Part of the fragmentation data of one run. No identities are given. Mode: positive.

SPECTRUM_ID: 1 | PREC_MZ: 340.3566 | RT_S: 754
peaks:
productMz = 97.064 | I = 3.71; productMz = 116.072 | I = 10.47; productMz = 120.096 | I = 3.30; productMz = 164.919 | I = 3.39; productMz = 185.132 | I = 3.07; productMz = 194.100 | I = 3.81;
productMz = 203.177 | I = 3.23; productMz = 211.134 | I = 3.17; productMz = 212.097 | I = 3.20; productMz = 244.159 | I = 3.30; productMz = 256.263 | I = 3.65; productMz = 294.171 | I = 3.81;
productMz = 324.256 | I = 6.82; productMz = 340.358 | I = 100.00

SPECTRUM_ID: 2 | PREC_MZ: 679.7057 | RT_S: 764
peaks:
productMz = 340.357 | I = 100.00; productMz = 341.361 | I = 26.46; productMz = 342.370 | I = 4.85; productMz = 439.207 | I = 4.30; productMz = 495.264 | I = 9.13; productMz = 551.333 | I = 7.92;
productMz = 552.329 | I = 4.28; productMz = 607.391 | I = 12.27; productMz = 608.392 | I = 4.85

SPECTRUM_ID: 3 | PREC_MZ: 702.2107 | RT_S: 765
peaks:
productMz = 223.064 | I = 68.51; productMz = 281.050 | I = 20.87; productMz = 285.008 | I = 30.64; productMz = 299.061 | I = 67.14; productMz = 340.356 | I = 24.94; productMz = 341.020 | I = 17.82;
productMz = 355.071 | I = 100.00; productMz = 356.068 | I = 37.21; productMz = 357.069 | I = 19.54; productMz = 359.032 | I = 36.91; productMz = 371.097 | I = 28.30; productMz = 429.084 | I = 23.61;
productMz = 430.094 | I = 19.31; productMz = 563.510 | I = 52.64

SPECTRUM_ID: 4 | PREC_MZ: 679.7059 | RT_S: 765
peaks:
productMz = 340.359 | I = 100.00; productMz = 341.361 | I = 16.13; productMz = 495.264 | I = 12.76; productMz = 551.329 | I = 10.26; productMz = 552.337 | I = 6.07; productMz = 607.388 | I = 9.74;
productMz = 663.452 | I = 5.26

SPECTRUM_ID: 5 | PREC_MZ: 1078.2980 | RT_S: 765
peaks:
productMz = 299.061 | I = 57.47; productMz = 301.059 | I = 26.81; productMz = 355.070 | I = 100.00; productMz = 356.071 | I = 70.31; productMz = 357.068 | I = 62.01; productMz = 359.027 | I = 42.87;
productMz = 361.026 | I = 27.73; productMz = 371.100 | I = 61.18; productMz = 372.103 | I = 38.11; productMz = 373.099 | I = 59.38; productMz = 429.090 | I = 38.33; productMz = 430.087 | I = 29.13;
productMz = 431.087 | I = 37.45; productMz = 447.119 | I = 26.46

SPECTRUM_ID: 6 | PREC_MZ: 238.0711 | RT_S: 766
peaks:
productMz = 102.052 | I = 7.25; productMz = 124.067 | I = 7.17; productMz = 135.055 | I = 7.56; productMz = 136.033 | I = 6.39; productMz = 136.074 | I = 8.58; productMz = 137.022 | I = 100.00;
productMz = 149.098 | I = 6.08; productMz = 164.067 | I = 5.85; productMz = 170.125 | I = 5.92; productMz = 178.096 | I = 5.53; productMz = 179.149 | I = 6.23; productMz = 181.060 | I = 6.47;
productMz = 192.069 | I = 17.15; productMz = 238.069 | I = 12.71

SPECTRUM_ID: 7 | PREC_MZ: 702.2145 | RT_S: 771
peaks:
productMz = 167.056 | I = 20.59; productMz = 223.064 | I = 32.84; productMz = 225.042 | I = 24.69; productMz = 285.010 | I = 23.66; productMz = 299.062 | I = 49.34; productMz = 300.059 | I = 18.24;
productMz = 341.020 | I = 15.77; productMz = 355.071 | I = 100.00; productMz = 356.071 | I = 35.38; productMz = 357.070 | I = 19.60; productMz = 359.030 | I = 59.23; productMz = 360.031 | I = 17.16;
productMz = 371.101 | I = 30.69; productMz = 429.090 | I = 24.22

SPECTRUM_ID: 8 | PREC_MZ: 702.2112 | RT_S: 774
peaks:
productMz = 167.054 | I = 12.36; productMz = 223.063 | I = 44.07; productMz = 225.043 | I = 26.54; productMz = 285.009 | I = 32.13; productMz = 299.061 | I = 60.50; productMz = 300.062 | I = 15.14;
productMz = 341.018 | I = 12.81; productMz = 355.070 | I = 100.00; productMz = 356.070 | I = 32.86; productMz = 357.068 | I = 18.82; productMz = 359.028 | I = 47.17; productMz = 360.030 | I = 14.18;
productMz = 371.101 | I = 22.68; productMz = 429.088 | I = 24.95

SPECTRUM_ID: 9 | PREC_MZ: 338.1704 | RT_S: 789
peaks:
productMz = 102.086 | I = 10.11; productMz = 112.076 | I = 7.87; productMz = 121.021 | I = 11.24; productMz = 177.168 | I = 7.31; productMz = 247.018 | I = 9.36; productMz = 251.116 | I = 12.73;
productMz = 281.129 | I = 7.59; productMz = 291.223 | I = 8.61; productMz = 294.150 | I = 9.55; productMz = 294.177 | I = 17.22; productMz = 294.218 | I = 11.52; productMz = 335.340 | I = 13.29;
productMz = 336.098 | I = 7.40; productMz = 338.169 | I = 100.00

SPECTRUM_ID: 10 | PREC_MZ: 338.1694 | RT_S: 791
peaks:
productMz = 122.107 | I = 7.75; productMz = 184.033 | I = 6.45; productMz = 184.112 | I = 6.13; productMz = 203.149 | I = 6.75; productMz = 210.078 | I = 6.26; productMz = 263.130 | I = 6.51;
productMz = 271.059 | I = 6.94; productMz = 278.160 | I = 6.57; productMz = 284.043 | I = 6.07; productMz = 291.237 | I = 6.63; productMz = 292.159 | I = 6.51; productMz = 294.176 | I = 8.92;
productMz = 294.211 | I = 9.11; productMz = 338.171 | I = 100.00

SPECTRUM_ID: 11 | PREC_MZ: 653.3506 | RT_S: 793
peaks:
productMz = 175.046 | I = 4.50; productMz = 202.095 | I = 4.25; productMz = 336.992 | I = 4.11; productMz = 338.170 | I = 100.00; productMz = 339.172 | I = 15.25; productMz = 406.203 | I = 4.08;
productMz = 462.351 | I = 16.27; productMz = 515.254 | I = 5.20; productMz = 650.497 | I = 25.02; productMz = 651.277 | I = 6.22; productMz = 651.495 | I = 5.90

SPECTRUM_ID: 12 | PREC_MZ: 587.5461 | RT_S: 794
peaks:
productMz = 153.070 | I = 5.51; productMz = 177.088 | I = 4.50; productMz = 179.068 | I = 5.25; productMz = 189.122 | I = 5.03; productMz = 202.029 | I = 4.46; productMz = 241.271 | I = 3.98;
productMz = 276.212 | I = 4.68; productMz = 278.026 | I = 4.46; productMz = 294.202 | I = 58.98; productMz = 295.204 | I = 5.94; productMz = 305.065 | I = 5.25; productMz = 558.001 | I = 5.73;
productMz = 585.498 | I = 29.86; productMz = 587.547 | I = 100.00

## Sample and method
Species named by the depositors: Colostethus panamansis
Mass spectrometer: maXis
Study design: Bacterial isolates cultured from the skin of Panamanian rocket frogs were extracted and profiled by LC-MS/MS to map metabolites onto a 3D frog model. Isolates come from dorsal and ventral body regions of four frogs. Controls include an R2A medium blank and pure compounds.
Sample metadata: setting: dorsal skin; medium: R2A broth; extract: ethyl acetate
Title: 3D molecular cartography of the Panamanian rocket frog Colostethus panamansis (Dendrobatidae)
